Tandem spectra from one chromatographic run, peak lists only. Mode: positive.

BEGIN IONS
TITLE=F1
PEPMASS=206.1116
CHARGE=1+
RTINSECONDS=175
163.131 150
164.062 999
188.223 56
END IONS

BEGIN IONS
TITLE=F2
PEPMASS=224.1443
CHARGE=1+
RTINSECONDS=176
137.112 75
163.095 126
164.101 347
164.123 84
165.055 43
165.107 97
205.105 339
206.112 999
207.118 342
END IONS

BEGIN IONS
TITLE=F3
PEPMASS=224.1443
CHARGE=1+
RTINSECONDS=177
205.091 333
206.114 999
207.082 341
END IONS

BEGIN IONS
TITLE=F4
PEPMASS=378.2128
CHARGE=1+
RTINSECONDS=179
95.090 101
97.119 228
99.124 253
101.111 155
109.047 83
111.071 134
113.018 220
115.071 244
141.113 133
155.137 71
157.035 207
171.163 63
248.113 302
342.359 61
343.174 160
360.207 325
361.206 607
378.216 999
END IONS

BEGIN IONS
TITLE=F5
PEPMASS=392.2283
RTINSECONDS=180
97.048 141
99.054 200
101.102 96
111.078 91
113.053 193
115.100 145
123.147 114
157.022 182
170.926 96
203.041 216
204.038 265
262.057 90
329.242 133
332.332 107
357.279 295
374.342 847
375.183 999
392.230 961
END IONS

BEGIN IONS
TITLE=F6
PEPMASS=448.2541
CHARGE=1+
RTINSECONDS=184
97.108 122
99.134 120
109.000 95
111.085 101
113.111 113
115.048 148
125.113 91
157.089 140
169.111 220
187.179 118
204.236 100
318.155 317
371.258 111
381.197 86
385.125 88
413.146 323
430.299 371
431.201 999
END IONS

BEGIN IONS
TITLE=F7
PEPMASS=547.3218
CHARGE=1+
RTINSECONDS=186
357.327 64
361.216 71
373.273 64
417.240 228
427.246 82
447.444 71
449.099 104
459.296 117
473.349 68
485.368 103
487.280 206
489.281 152
503.434 99
511.383 128
512.296 192
529.300 999
530.263 735
539.108 73
END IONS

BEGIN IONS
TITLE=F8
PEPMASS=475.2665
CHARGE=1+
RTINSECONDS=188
98.997 43
111.130 51
113.016 75
123.015 89
156.962 65
181.081 45
346.192 112
399.193 100
416.258 59
441.160 220
457.399 59
458.479 223
459.230 999
END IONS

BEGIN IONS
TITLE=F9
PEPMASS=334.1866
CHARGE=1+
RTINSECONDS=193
97.064 143
99.113 67
101.107 140
109.129 64
111.149 64
113.079 71
115.108 101
149.087 59
157.083 118
167.152 63
169.207 102
171.172 131
271.179 57
289.329 67
299.184 70
316.266 276
317.182 397
334.182 999
END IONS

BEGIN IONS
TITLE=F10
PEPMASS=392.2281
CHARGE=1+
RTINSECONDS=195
97.055 129
99.071 204
111.110 71
113.084 184
115.004 106
123.134 82
127.080 87
149.084 72
157.086 205
203.035 120
204.008 204
329.241 116
337.137 73
341.173 60
357.139 183
374.231 627
375.115 847
392.225 999
END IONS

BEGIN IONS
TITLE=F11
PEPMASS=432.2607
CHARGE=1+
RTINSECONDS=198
99.135 43
113.024 46
123.140 45
157.151 41
302.301 71
355.268 74
381.236 52
387.288 149
397.258 124
414.429 162
415.288 999
END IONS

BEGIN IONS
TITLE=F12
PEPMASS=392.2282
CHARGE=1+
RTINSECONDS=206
97.049 160
99.028 233
113.077 221
115.144 100
123.054 96
149.121 83
157.087 207
171.160 86
262.175 116
329.149 79
332.314 100
334.344 86
341.235 98
347.233 79
356.305 107
357.248 312
374.282 511
375.197 999
END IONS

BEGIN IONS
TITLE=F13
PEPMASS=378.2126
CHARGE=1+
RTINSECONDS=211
97.071 391
99.010 903
101.126 238
111.055 300
113.073 475
115.129 524
123.089 245
139.113 152
141.098 194
142.132 154
155.198 182
157.049 665
159.055 191
248.205 397
318.298 209
343.265 261
360.163 999
361.122 813
END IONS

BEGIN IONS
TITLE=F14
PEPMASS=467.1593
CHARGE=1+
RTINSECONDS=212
186.105 46
202.068 736
449.184 999
END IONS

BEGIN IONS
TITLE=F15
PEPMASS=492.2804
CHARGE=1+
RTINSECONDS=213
111.119 66
113.152 94
123.104 117
141.040 56
157.065 145
248.175 73
362.320 207
415.373 59
417.272 52
425.253 56
432.284 203
439.333 55
457.217 205
473.279 60
474.322 306
475.226 700
483.905 64
492.276 999
END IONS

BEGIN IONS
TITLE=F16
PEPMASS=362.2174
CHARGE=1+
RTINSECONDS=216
99.039 190
101.126 105
111.107 82
113.065 130
115.076 76
157.062 143
181.152 50
215.063 59
232.162 63
285.190 64
287.286 53
299.156 70
302.143 116
303.270 70
317.269 63
327.295 121
344.287 318
345.185 999
END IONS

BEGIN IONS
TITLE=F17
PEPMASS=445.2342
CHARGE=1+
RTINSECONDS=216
113.059 62
123.041 97
123.080 72
132.123 57
133.035 52
159.116 55
218.087 52
253.195 277
271.206 999
393.947 49
399.293 67
406.226 53
418.854 56
END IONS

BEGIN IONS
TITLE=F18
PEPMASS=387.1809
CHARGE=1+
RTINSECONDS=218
97.040 42
105.050 999
119.041 74
127.017 163
145.047 45
233.028 53
263.069 137
265.083 105
281.096 439
369.122 86
END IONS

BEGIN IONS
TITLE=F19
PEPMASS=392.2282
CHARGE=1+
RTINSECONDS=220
97.087 135
99.109 243
111.142 119
113.055 255
115.058 110
123.022 74
141.097 99
149.106 96
157.159 285
171.148 73
262.208 87
315.174 107
329.054 158
337.140 82
356.371 79
357.211 299
374.167 752
375.239 999
END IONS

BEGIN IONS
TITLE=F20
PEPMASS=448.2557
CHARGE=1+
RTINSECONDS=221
97.025 149
99.052 133
109.049 123
113.067 136
115.024 174
123.139 129
125.112 86
141.099 87
156.997 120
169.080 284
204.179 78
318.208 374
371.221 130
385.264 81
413.130 350
429.509 101
430.414 368
431.218 999
END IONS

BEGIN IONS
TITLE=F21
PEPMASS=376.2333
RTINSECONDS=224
99.050 340
101.081 46
111.131 62
113.129 58
115.149 89
123.078 60
157.048 492
169.093 71
229.260 48
246.219 46
299.127 49
316.274 79
317.161 47
331.306 53
341.188 320
344.184 63
358.421 352
359.215 999
END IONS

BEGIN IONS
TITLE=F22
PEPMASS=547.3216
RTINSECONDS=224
341.221 95
359.245 83
415.051 113
417.233 354
431.339 80
433.363 98
449.070 101
459.304 123
487.296 209
489.286 215
501.413 84
503.359 110
511.283 114
512.269 240
528.750 178
529.399 999
530.441 604
538.836 109
END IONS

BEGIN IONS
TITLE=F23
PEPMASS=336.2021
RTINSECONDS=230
99.133 51
101.136 62
115.124 142
123.105 115
137.172 56
164.102 52
169.183 48
206.219 68
222.201 100
276.137 119
278.263 66
289.282 59
290.309 53
294.321 83
300.369 56
301.291 98
318.238 999
319.216 354
END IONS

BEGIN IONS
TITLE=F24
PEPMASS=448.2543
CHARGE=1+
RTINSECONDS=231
97.045 161
99.050 133
109.038 99
113.050 138
123.116 154
137.142 79
141.079 119
157.025 121
169.106 275
204.190 81
318.186 417
371.222 120
385.267 81
397.295 85
413.262 261
429.433 99
430.360 302
431.238 999
END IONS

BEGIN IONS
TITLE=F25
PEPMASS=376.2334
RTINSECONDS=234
97.076 123
99.017 385
109.118 60
111.149 68
113.050 104
115.092 54
123.150 91
141.043 62
157.053 526
169.100 71
299.087 91
313.104 67
316.231 63
325.188 53
341.166 342
357.668 56
358.374 216
359.173 999
END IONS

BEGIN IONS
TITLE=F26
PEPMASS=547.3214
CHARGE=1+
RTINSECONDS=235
285.079 91
360.995 84
417.198 399
443.288 101
449.152 147
459.320 183
471.356 96
473.090 122
487.234 317
489.335 218
503.359 96
511.440 103
512.310 301
515.385 83
528.409 150
529.399 999
530.345 640
538.052 134
END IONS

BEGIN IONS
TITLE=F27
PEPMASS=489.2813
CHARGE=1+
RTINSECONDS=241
123.058 79
255.260 98
283.277 116
359.157 145
375.325 78
385.210 74
391.187 112
401.265 177
429.094 225
431.217 215
443.247 101
444.266 81
445.262 94
453.347 119
454.360 201
471.274 999
472.236 673
480.828 674
END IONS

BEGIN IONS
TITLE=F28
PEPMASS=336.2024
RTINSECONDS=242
99.137 59
101.045 49
111.122 77
115.090 84
123.102 48
204.108 55
206.129 49
222.133 77
276.007 136
277.140 51
278.229 49
285.179 53
294.199 64
300.253 67
301.186 87
308.208 50
318.249 999
319.234 376
END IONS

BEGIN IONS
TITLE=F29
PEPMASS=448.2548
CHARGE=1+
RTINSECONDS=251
97.122 176
99.080 168
109.140 122
111.100 160
113.045 116
115.131 196
123.083 124
157.070 206
169.069 293
187.112 105
318.171 394
371.196 123
388.402 105
392.217 268
413.227 363
429.714 107
430.443 345
431.209 999
END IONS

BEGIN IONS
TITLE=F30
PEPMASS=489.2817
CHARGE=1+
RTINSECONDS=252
183.145 67
317.383 66
329.182 111
343.153 65
359.094 108
401.183 97
412.140 92
415.156 87
429.034 248
431.246 124
436.421 63
443.317 88
445.221 146
453.319 167
454.334 186
471.182 999
472.198 807
480.777 691
END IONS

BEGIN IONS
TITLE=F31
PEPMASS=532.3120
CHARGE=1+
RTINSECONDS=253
123.124 98
318.256 90
329.189 142
343.199 94
359.263 92
363.249 97
403.254 297
434.965 120
445.199 189
473.193 287
475.102 304
487.439 113
489.284 116
497.422 125
498.269 182
515.235 999
516.227 765
524.809 512
END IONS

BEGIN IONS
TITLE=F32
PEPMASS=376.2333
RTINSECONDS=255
97.062 133
99.007 381
101.107 49
109.023 62
111.080 63
113.127 88
115.075 92
123.067 68
157.021 609
169.143 71
246.050 43
299.268 45
301.058 51
313.210 46
331.142 64
341.105 461
358.336 245
359.157 999
END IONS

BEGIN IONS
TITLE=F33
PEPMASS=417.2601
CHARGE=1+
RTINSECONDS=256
97.133 52
99.031 134
111.120 74
113.069 79
123.065 90
125.121 51
157.063 100
169.165 51
341.262 181
355.155 72
358.108 93
367.223 58
373.249 68
382.368 55
383.164 226
400.243 170
401.203 999
417.254 332
END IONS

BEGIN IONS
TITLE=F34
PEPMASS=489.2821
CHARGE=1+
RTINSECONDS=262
283.242 32
317.218 34
318.909 32
349.363 33
359.280 45
401.260 81
412.073 35
413.273 42
429.157 114
431.170 52
443.258 37
445.180 43
453.370 51
454.322 67
471.228 475
472.193 378
480.742 287
489.285 999
END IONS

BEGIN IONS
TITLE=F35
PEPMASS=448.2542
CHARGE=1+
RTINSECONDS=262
97.132 113
99.094 148
109.086 133
112.995 206
115.126 143
123.068 154
141.057 141
157.099 119
169.135 273
204.088 117
318.218 368
371.165 121
388.166 101
391.185 324
392.102 972
413.231 224
430.457 448
431.219 999
END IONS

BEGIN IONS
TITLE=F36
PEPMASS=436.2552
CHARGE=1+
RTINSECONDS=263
97.093 142
99.049 276
101.097 122
111.055 91
113.097 145
115.027 125
123.100 134
141.077 100
157.026 267
279.151 90
373.340 96
376.365 135
377.203 111
401.300 177
417.344 150
418.287 712
419.163 541
436.251 999
END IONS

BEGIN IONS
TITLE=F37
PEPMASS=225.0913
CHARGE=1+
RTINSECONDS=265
165.061 291
197.098 999
207.239 99
END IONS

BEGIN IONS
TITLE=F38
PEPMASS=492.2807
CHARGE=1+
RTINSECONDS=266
111.113 146
113.006 173
115.072 149
123.068 209
141.090 114
157.158 228
169.157 121
248.206 145
362.208 512
399.743 494
415.318 117
417.058 145
418.260 103
432.300 398
457.126 472
473.408 163
474.318 999
475.302 810
END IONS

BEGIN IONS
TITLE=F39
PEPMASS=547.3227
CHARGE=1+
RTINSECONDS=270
345.222 86
415.285 96
417.197 492
445.375 86
449.153 148
459.248 137
471.416 85
473.392 109
487.244 330
489.318 229
501.392 134
503.247 156
511.384 136
512.316 348
515.351 89
528.715 282
529.482 999
530.333 743
END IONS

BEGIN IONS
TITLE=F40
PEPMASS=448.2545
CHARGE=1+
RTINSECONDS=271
99.055 149
101.118 92
109.140 159
111.134 106
113.099 124
115.083 159
123.144 125
141.059 127
157.096 144
169.105 237
204.092 89
318.192 296
355.704 254
392.233 221
413.237 242
429.482 106
430.447 486
431.244 999
END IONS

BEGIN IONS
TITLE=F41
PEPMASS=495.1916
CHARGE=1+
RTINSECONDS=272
127.015 92
179.047 101
181.026 285
195.042 105
209.058 69
227.047 52
283.110 177
313.120 509
369.183 893
383.067 68
439.129 999
495.191 785
END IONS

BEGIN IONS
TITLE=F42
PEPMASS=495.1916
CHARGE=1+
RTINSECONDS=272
369.164 155
439.116 999
477.289 43
END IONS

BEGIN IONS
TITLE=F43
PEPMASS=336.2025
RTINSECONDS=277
99.131 109
101.088 134
113.140 96
115.135 114
123.110 171
164.203 86
208.010 89
222.195 96
236.299 86
248.186 117
276.169 164
290.245 139
292.288 97
294.293 93
300.197 111
301.109 90
318.208 999
319.190 704
END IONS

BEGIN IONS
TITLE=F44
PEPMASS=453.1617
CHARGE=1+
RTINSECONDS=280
186.058 999
187.017 85
323.202 50
393.088 60
435.285 135
END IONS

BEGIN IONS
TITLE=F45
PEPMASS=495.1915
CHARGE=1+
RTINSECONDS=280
127.016 86
179.047 99
181.026 309
195.042 117
209.058 70
227.047 53
283.110 168
313.120 515
369.183 906
383.066 62
439.129 999
495.191 789
END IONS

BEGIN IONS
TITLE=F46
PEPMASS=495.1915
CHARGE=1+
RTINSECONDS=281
369.218 153
439.153 999
477.307 58
END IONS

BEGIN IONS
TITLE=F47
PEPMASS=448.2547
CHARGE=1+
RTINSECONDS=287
97.134 170
99.030 153
109.147 136
113.147 150
114.992 141
123.105 145
141.076 131
157.115 177
169.168 357
318.300 393
355.715 360
371.266 112
403.330 131
413.239 225
429.739 127
430.464 467
431.211 999
448.258 701
END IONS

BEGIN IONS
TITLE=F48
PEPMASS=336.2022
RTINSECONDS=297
97.124 119
101.094 79
115.101 111
137.083 46
190.919 55
194.170 73
196.202 56
208.128 55
222.212 83
248.243 73
274.328 41
276.236 115
278.218 71
290.200 74
300.291 143
301.252 114
318.267 999
319.256 364
END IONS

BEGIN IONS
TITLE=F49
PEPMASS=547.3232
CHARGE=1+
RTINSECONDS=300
245.185 81
357.221 77
362.361 84
401.258 95
417.248 309
459.236 223
470.264 81
471.217 89
475.447 83
487.205 256
489.316 149
501.388 90
511.494 152
512.381 245
528.822 255
529.524 999
530.410 590
538.565 160
END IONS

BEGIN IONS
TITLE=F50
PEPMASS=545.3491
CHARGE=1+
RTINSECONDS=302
311.146 118
359.210 148
415.266 321
441.202 118
445.154 149
457.353 166
469.444 222
478.329 252
482.387 113
485.150 264
486.454 177
487.362 335
488.199 779
509.313 151
510.398 259
526.680 123
527.422 999
528.339 792
END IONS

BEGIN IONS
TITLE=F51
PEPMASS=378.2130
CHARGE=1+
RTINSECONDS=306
97.100 585
99.044 707
101.065 235
111.145 233
113.058 528
115.125 491
123.105 311
141.166 366
142.174 147
153.052 103
155.192 151
157.127 660
231.020 149
248.153 503
318.202 150
360.251 486
361.174 999
369.179 102
END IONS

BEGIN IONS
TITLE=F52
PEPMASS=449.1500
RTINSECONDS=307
260.993 256
337.024 332
393.087 999
414.337 69
415.321 57
432.348 80
449.147 627
END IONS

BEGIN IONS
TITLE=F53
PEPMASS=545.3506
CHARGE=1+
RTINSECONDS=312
267.124 84
415.262 144
457.101 115
468.395 276
469.398 84
471.290 98
478.444 262
485.362 198
486.487 91
487.372 115
489.264 145
501.123 96
509.698 74
510.448 157
526.722 80
527.409 380
528.360 396
545.355 999
END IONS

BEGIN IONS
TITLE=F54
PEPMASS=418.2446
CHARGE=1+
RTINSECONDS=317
191.160 55
209.215 307
249.173 48
263.142 53
275.285 42
291.310 45
331.385 72
345.241 51
359.271 183
361.241 112
363.291 130
373.354 103
375.399 78
377.431 43
383.352 100
384.264 55
401.281 999
402.218 390
END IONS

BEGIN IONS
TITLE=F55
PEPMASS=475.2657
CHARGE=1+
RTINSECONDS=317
99.106 50
111.035 47
113.060 68
123.001 83
157.056 88
181.152 45
215.099 44
329.181 48
346.216 172
399.187 91
401.220 44
416.217 61
420.323 63
425.287 43
441.194 168
457.529 99
458.432 222
459.247 999
END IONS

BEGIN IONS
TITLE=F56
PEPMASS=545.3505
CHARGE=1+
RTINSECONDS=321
195.135 170
341.121 191
385.251 208
401.330 175
412.054 168
415.213 579
444.907 330
457.534 315
471.243 178
478.401 914
482.365 259
485.421 266
487.487 365
510.302 291
526.690 297
527.426 807
528.406 999
539.527 166
END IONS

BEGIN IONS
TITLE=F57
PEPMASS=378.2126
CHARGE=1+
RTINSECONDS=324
85.110 104
97.059 458
99.108 545
113.028 317
123.115 342
125.103 110
141.099 281
155.166 218
157.107 383
171.083 146
231.202 154
248.041 367
262.296 99
311.239 128
318.163 122
343.308 148
360.145 999
361.254 843
END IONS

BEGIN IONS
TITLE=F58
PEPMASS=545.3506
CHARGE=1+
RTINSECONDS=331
223.144 193
273.286 144
298.309 149
345.006 163
415.297 254
437.372 221
457.380 235
463.306 161
469.359 222
482.390 312
485.307 500
487.445 552
499.438 160
501.215 349
509.372 157
510.382 483
527.278 999
528.270 977
END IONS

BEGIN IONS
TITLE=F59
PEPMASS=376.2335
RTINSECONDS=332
99.025 163
113.123 46
157.042 212
264.124 41
319.072 287
320.105 999
341.249 111
358.294 107
359.164 443
END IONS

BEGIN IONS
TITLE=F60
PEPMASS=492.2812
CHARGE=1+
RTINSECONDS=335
111.115 135
113.099 132
115.105 106
123.123 251
157.080 133
184.094 195
248.157 99
362.226 526
425.270 101
431.693 120
432.293 251
456.197 140
457.308 262
473.734 232
474.397 999
475.237 688
477.258 113
483.762 103
END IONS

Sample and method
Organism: Homo sapiens
Mass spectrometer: LTQ Velos ETD
Run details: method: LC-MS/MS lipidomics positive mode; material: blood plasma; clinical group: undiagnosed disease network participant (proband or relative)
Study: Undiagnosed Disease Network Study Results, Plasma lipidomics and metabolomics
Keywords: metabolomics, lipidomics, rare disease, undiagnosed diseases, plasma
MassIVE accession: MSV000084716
